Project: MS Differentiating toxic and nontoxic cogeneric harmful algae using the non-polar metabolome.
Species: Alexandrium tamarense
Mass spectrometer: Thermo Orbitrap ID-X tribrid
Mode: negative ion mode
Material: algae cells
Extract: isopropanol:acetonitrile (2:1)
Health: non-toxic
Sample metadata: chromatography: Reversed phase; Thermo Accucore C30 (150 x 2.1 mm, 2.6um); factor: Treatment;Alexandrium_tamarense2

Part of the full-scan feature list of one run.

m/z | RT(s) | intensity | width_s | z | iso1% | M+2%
806.917 | 172 | 2.1e5 | 3 | - | - | -
727.437 | 172 | 1.8e5 | 6 | - | - | -
820.123 | 172 | 1.8e5 | 4 | - | - | -
621.437 | 172 | 1.6e5 | 7 | - | - | -
533.459 | 172 | 1.2e5 | 8 | - | - | -
957.559 | 172 | 7.4e5 | 3 | 1 | 57 | -
1916.125 | 172 | 7.2e5 | 3 | 1 | 103 | 63
1072.555 | 172 | 5.5e5 | 7 | 1 | 39 | -
1726.040 | 172 | 4.5e5 | 4 | 1 | 90 | 63
767.474 | 172 | 3.9e5 | 5 | 1 | 55 | -
788.486 | 172 | 3.0e5 | 4 | - | - | -
590.446 | 172 | 2.8e5 | 4 | 1 | 41 | -
1536.957 | 172 | 2.4e5 | 3 | - | - | -
911.585 | 172 | 2.4e5 | 5 | - | - | -
665.482 | 172 | 2.1e5 | 3 | - | - | -
958.549 | 172 | 1.7e5 | 6 | - | - | -
1020.554 | 172 | 1.5e5 | 4 | - | - | -
861.483 | 173 | 6.9e5 | 4 | 1 | 49 | -
839.564 | 173 | 4.6e5 | 4 | 1 | 59 | -
563.431 | 173 | 4.3e5 | 4 | 1 | 58 | -
703.456 | 173 | 2.6e5 | 7 | - | - | -
1492.922 | 173 | 2.3e5 | 2 | - | - | -
768.468 | 173 | 2.2e5 | 5 | - | - | -
789.478 | 173 | 1.3e5 | 7 | - | - | -
764.483 | 173 | 6.9e5 | 8 | - | - | -
173.435 | 173 | 4.7e5 | 6 | - | - | -
682.490 | 173 | 4.6e5 | 4 | 1 | 52 | -
1117.542 | 173 | 3.4e5 | 6 | - | - | -
727.454 | 173 | 2.3e5 | 4 | - | - | -
925.463 | 173 | 1.7e5 | 4 | - | - | -
868.486 | 173 | 1.5e5 | 6 | - | - | -
580.339 | 174 | 5.6e5 | 3 | 1 | 39 | -
761.488 | 174 | 4.5e5 | 4 | 1 | 45 | -
680.510 | 174 | 4.5e5 | 8 | - | - | -
173.436 | 174 | 4.4e5 | 5 | - | - | -
459.327 | 174 | 4.1e5 | 5 | - | - | -
957.559 | 174 | 4.0e5 | 2 | - | - | -
565.483 | 174 | 3.6e5 | 7 | - | - | -
505.333 | 174 | 3.2e5 | 5 | - | - | -
783.506 | 174 | 2.4e5 | 4 | - | - | -
